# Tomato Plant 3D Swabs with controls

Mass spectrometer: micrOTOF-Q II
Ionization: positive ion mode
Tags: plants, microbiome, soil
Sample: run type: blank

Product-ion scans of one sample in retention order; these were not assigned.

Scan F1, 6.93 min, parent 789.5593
187.076 12
189.093 15
205.094 11
207.102 26
217.090 19
233.085 22
235.097 30
251.099 24
261.079 39
279.089 193
280.093 31
297.099 84
353.160 22
393.151 29
450.212 13
505.279 99
506.278 37
561.337 14
562.336 26
563.338 14
565.302 31
617.403 180
618.407 80
619.409 20
673.456 14
674.462 47
675.462 22
677.425 112
678.428 45
679.434 17
729.528 272
730.530 134
731.538 38
786.585 97
787.593 63
789.551 999

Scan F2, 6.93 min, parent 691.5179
253.102 12
308.146 12
309.132 7
353.122 25
355.130 10
356.165 6
403.260 14
421.257 5
447.245 9
449.256 15
450.279 5
465.244 50
466.256 16
467.262 72
468.277 10
503.285 8
505.310 6
523.334 6
577.374 173
578.371 55
579.388 242
580.390 72
581.392 29
633.440 7
634.440 10
635.463 8
636.451 6
637.043 7
650.548 8
665.543 7
689.257 10
689.497 331
691.514 999

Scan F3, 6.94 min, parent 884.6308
150.131 108
254.153 30
282.154 112
284.165 93
300.165 102
302.176 81
303.184 36
310.146 33
312.160 36
317.174 29
318.175 29
328.156 202
330.173 29
346.166 55
356.156 45
374.162 182
375.164 32
392.174 66
470.213 32
488.222 121
489.237 41
544.284 40
600.352 241
601.353 130
602.360 31
656.420 31
712.476 309
713.484 154
714.483 36
768.536 32
772.497 100
773.505 59
824.603 300
825.611 186
826.607 41
884.626 999

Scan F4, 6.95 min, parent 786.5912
189.095 117
207.105 119
233.085 161
235.100 95
251.096 90
261.081 123
279.090 782
280.089 58
297.102 320
353.159 110
393.154 107
432.212 57
449.212 50
450.212 63
453.168 56
505.279 504
544.322 56
547.290 61
560.321 63
561.335 72
562.330 269
563.344 92
565.296 102
617.405 805
618.409 148
672.444 95
673.459 96
674.464 367
675.466 118
676.466 51
677.423 493
678.430 95
729.530 999
730.531 274
784.569 243
786.589 896

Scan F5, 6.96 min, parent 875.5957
209.084 119
213.098 100
217.088 109
221.079 135
231.100 113
239.089 78
241.088 133
245.084 438
246.083 127
259.099 621
261.105 88
277.110 285
287.093 717
295.119 127
305.105 798
306.101 134
316.163 116
323.113 999
324.121 179
360.145 80
379.171 172
380.173 80
419.163 102
531.297 130
591.327 84
643.421 120
703.440 191
704.449 89
755.560 91
812.597 184
813.613 91
815.565 530
816.570 347
872.620 321
873.626 179
875.590 759

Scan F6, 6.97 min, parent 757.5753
245.097 36
291.144 38
292.116 39
303.116 34
306.202 37
319.127 44
320.118 50
376.241 137
377.244 43
385.248 33
403.249 57
404.259 45
431.246 112
432.241 217
433.246 69
489.330 43
500.368 41
515.379 257
516.383 163
517.377 33
533.313 32
535.332 39
543.383 45
545.354 46
619.413 36
645.443 375
646.452 108
647.448 90
689.493 51
690.500 32
691.521 124
692.517 31
752.568 33
753.563 53
755.563 36
757.574 999

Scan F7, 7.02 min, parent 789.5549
187.080 22
189.096 17
205.087 28
207.102 36
233.083 73
234.090 18
251.094 69
261.080 110
262.085 16
279.091 336
280.094 47
297.101 136
298.105 23
305.175 25
353.163 36
361.236 21
393.153 24
505.280 112
506.284 35
548.392 23
561.345 18
562.337 39
565.301 31
617.405 200
618.409 75
619.410 20
673.468 18
674.464 57
677.430 109
678.438 48
729.532 241
730.536 166
731.540 41
786.590 114
787.592 62
789.555 999

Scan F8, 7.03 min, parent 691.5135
212.119 9
216.928 9
279.046 9
305.178 8
309.132 17
335.113 11
347.197 13
353.124 86
354.126 15
391.173 17
403.247 10
409.186 22
421.264 20
447.232 38
448.251 13
465.248 285
466.247 36
467.265 67
521.305 44
533.381 12
535.347 8
559.345 10
577.373 537
578.376 172
579.383 239
580.391 82
581.411 21
603.482 9
611.059 14
633.439 16
635.743 24
643.502 11
688.813 16
689.501 812
691.514 999

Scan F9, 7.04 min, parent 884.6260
254.154 38
256.174 31
282.150 65
284.165 59
302.178 66
310.147 39
318.168 34
328.157 119
329.152 28
346.167 46
374.163 136
375.161 35
400.238 31
414.152 38
448.201 29
470.215 29
488.228 95
489.226 43
501.316 33
526.281 50
544.283 29
582.332 47
600.352 286
601.353 121
602.363 42
629.408 45
656.436 27
660.381 28
712.480 311
713.483 209
714.496 33
772.499 122
773.518 76
824.602 351
825.612 143
884.628 999

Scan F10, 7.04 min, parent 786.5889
159.089 50
189.095 52
205.085 56
207.103 50
215.072 47
217.085 73
233.085 216
235.103 95
251.094 112
261.077 183
279.090 999
280.093 54
297.101 550
307.156 46
353.165 72
361.233 74
393.149 86
417.296 119
505.278 349
506.279 58
561.341 58
562.333 91
563.343 43
565.291 57
617.403 451
618.410 104
672.443 72
673.461 67
674.461 195
677.423 206
678.439 97
729.526 736
730.529 131
731.532 89
784.572 155
786.585 331

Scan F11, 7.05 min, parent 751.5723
387.210 48
427.280 70
469.311 209
470.318 62
693.326 74
695.363 49
709.375 213
710.387 155
711.387 51
751.573 999

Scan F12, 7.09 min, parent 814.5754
150.131 55
152.138 14
226.973 10
279.083 11
508.146 14
747.563 11
807.875 14
811.623 10
812.596 19
812.997 16
814.577 999

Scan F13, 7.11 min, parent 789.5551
161.095 28
205.089 37
207.104 55
215.073 30
223.098 41
233.083 142
251.095 121
252.098 28
261.081 129
262.077 26
279.089 811
280.093 129
281.095 31
289.140 26
297.100 401
298.104 58
299.106 32
307.155 39
353.163 94
361.231 34
393.156 39
417.302 41
505.280 131
506.281 53
548.391 41
565.298 37
617.406 228
618.406 73
677.427 184
678.434 73
729.528 229
730.532 154
731.534 35
786.589 40
787.593 55
789.549 999

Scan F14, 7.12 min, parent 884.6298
254.159 54
255.134 59
256.176 37
282.151 37
284.166 42
300.159 69
302.175 76
328.150 120
330.175 83
346.170 58
356.152 37
374.161 143
375.162 38
414.150 36
488.225 68
531.337 37
544.274 50
549.290 36
582.337 45
600.348 211
601.365 90
629.392 41
643.462 56
644.468 63
658.414 38
660.383 39
712.471 319
713.482 172
714.481 75
772.495 127
773.516 63
774.520 50
824.602 342
825.610 124
826.622 63
884.626 999

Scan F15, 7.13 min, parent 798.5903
150.128 102
273.105 18
388.138 21
444.195 54
445.191 19
462.215 107
463.210 37
464.198 14
500.257 48
518.267 49
519.270 11
556.323 78
557.326 11
574.335 243
575.334 89
576.338 19
631.401 22
671.245 20
671.708 18
686.457 422
687.465 165
688.475 31
726.005 12
742.502 17
795.596 40
796.604 52
798.585 999

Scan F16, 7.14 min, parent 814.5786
150.129 70
221.140 19
336.972 15
477.322 12
498.905 20
508.409 12
758.922 17
773.577 15
812.605 41
814.569 999

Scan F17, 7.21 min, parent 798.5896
150.134 13
388.142 40
444.194 77
445.194 21
462.208 95
463.218 31
500.262 35
518.271 25
519.278 9
556.312 42
557.323 15
574.332 289
575.336 103
576.338 30
586.953 16
612.377 24
613.379 15
630.384 20
686.461 402
687.462 142
687.917 10
688.476 25
730.618 14
734.551 15
742.519 13
796.594 12
798.583 999

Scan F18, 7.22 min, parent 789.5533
150.131 100
161.104 40
205.092 58
217.092 67
233.087 149
234.093 43
251.094 123
261.092 70
263.100 46
279.091 306
280.106 86
281.091 46
297.102 244
298.103 40
353.162 100
361.249 52
393.162 72
403.216 69
417.295 97
451.226 41
505.273 241
506.277 129
573.389 44
591.388 49
617.397 136
618.411 72
677.428 123
679.466 51
703.514 58
711.754 66
729.530 202
730.536 95
731.531 60
786.595 67
787.044 72
789.553 999

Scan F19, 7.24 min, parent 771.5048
226.956 80
367.135 39
400.275 25
479.260 80
480.267 54
537.353 25
591.386 306
592.394 138
600.423 44
603.410 31
660.448 40
703.514 999
704.510 750
705.519 243
706.513 48

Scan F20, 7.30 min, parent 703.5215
188.114 6
190.125 20
245.118 14
258.152 7
263.128 8
276.161 12
281.143 5
286.147 43
287.150 11
304.156 49
305.161 9
322.167 74
323.169 9
349.129 6
350.160 44
351.166 9
367.132 20
405.189 7
416.276 11
423.192 5
434.289 38
435.300 8
461.253 13
462.282 23
463.287 5
479.258 87
480.270 17
481.274 8
517.315 7
535.323 10
546.401 6
591.386 262
592.392 101
593.396 17
647.449 8
703.513 999

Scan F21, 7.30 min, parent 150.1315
119.070 6
120.081 13
121.084 7
134.097 86
135.105 492
136.108 50
150.129 999

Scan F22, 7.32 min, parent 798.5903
136.114 161
150.131 54
404.227 43
444.194 64
445.194 29
462.203 50
500.249 45
515.357 29
518.260 27
537.392 33
556.302 36
574.330 137
575.351 58
686.464 248
687.455 192
691.419 38
742.536 40
798.583 999

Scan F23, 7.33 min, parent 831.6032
135.104 21
150.129 306
164.146 18
298.212 27
365.090 51
383.093 52
392.294 16
449.212 24
477.220 51
495.216 124
496.230 28
537.391 29
561.339 32
589.341 67
590.327 36
591.339 16
607.343 206
608.350 89
609.353 22
701.452 113
702.461 46
719.471 274
720.466 129
721.478 67
805.553 17
829.595 16
830.088 16
831.593 999

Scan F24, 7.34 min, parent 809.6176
135.105 25
150.128 999
151.134 53
158.970 11
261.076 10
469.324 15
485.304 20
527.351 59
528.349 18
537.393 17

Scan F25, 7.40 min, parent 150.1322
120.079 38
122.096 13
134.097 137
135.105 480
136.109 75
150.129 999

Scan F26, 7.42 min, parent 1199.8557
537.395 999
538.398 268
539.397 73
540.399 13
685.435 408
686.438 146
687.441 40

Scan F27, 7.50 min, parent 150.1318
120.084 10
121.085 5
134.098 93
135.106 505
136.110 66
148.112 5
150.130 999

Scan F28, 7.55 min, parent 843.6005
552.331 29
663.458 56
801.867 31
838.997 24
839.639 22
841.245 31
841.626 66
843.594 999

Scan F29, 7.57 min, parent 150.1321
120.081 24
122.097 6
134.098 84
135.106 411
136.109 60
148.115 10
150.130 999

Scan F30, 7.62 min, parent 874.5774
195.101 53
212.121 999
213.130 77
226.955 76
761.510 34
763.534 80
870.645 87
872.083 45
872.616 98

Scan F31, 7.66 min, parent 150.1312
120.081 36
134.098 90
135.106 414
136.109 65
150.130 999

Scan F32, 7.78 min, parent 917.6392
213.100 64
243.104 110
259.099 154
261.108 100
287.093 71
305.105 162
323.125 60
333.094 103
335.222 61
351.105 206
352.104 76
448.194 61
501.320 74
521.232 70
563.215 61
633.357 306
634.377 99
635.360 108
689.409 83
690.433 127
691.416 113
693.378 126
745.485 382
746.496 237
789.967 74
801.539 58
802.545 155
803.534 72
805.497 104
806.504 65
857.603 480
858.615 283
859.623 110
914.663 278
915.681 206
917.633 999

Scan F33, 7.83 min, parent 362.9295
158.964 999
226.979 554
315.195 432
360.248 378

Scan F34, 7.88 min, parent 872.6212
430.909 15
600.074 18
816.576 17
869.672 22
870.628 12
872.615 999

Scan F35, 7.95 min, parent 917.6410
213.090 65
247.096 119
259.097 111
261.118 125
270.082 108
287.094 242
293.109 92
305.101 115
311.120 173
315.093 65
333.101 185
351.108 344
352.113 86
391.282 113
503.211 91
521.226 75
633.362 233
634.353 78
635.368 90
636.390 63
689.412 84
690.409 82
745.488 427
746.487 148
747.502 72
801.552 70
802.556 85
805.504 155
807.510 82
857.609 597
858.616 460
859.638 127
861.576 75
914.670 152
915.673 104
917.631 999

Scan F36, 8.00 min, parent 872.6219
212.116 999
226.950 425
430.907 436
858.947 425
869.765 372

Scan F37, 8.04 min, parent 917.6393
241.090 94
245.084 130
247.099 84
259.101 211
265.111 82
269.083 130
275.096 116
287.095 166
292.101 71
293.171 352
305.102 381
307.117 77
309.095 70
311.115 115
315.083 140
333.098 435
351.107 573
352.108 103
391.283 152
392.277 102
407.174 89
445.256 87
633.364 180
634.356 137
745.487 386
746.490 127
747.500 119
799.593 85
805.501 70
806.508 85
857.616 349
858.609 211
859.618 135
860.629 120
914.684 158
917.635 999

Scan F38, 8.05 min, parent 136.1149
120.081 65
121.087 268
134.098 144
136.114 999

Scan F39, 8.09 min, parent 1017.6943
239.107 80
257.113 299
268.111 125
285.114 117
287.123 78
303.127 377
313.108 108
314.174 92
321.139 208
331.115 205
342.163 114
349.125 999
350.129 77
367.144 205
370.157 88
388.176 78
406.191 124
501.248 91
515.310 77
575.356 89
670.412 122
783.559 81
785.515 127
786.502 100
845.529 121
869.781 75
895.664 75
897.639 92
954.704 161
955.699 88
957.661 222
958.684 119
1013.712 144
1014.714 296
1015.731 360
1017.689 478

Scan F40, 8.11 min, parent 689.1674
282.051 274
285.009 736
286.140 417
299.078 450
341.018 351
342.024 560
343.015 571
357.059 417
359.054 318
361.026 538
420.993 713
575.381 450
576.383 318
629.646 450
685.435 725
686.449 604
686.833 340
687.447 999
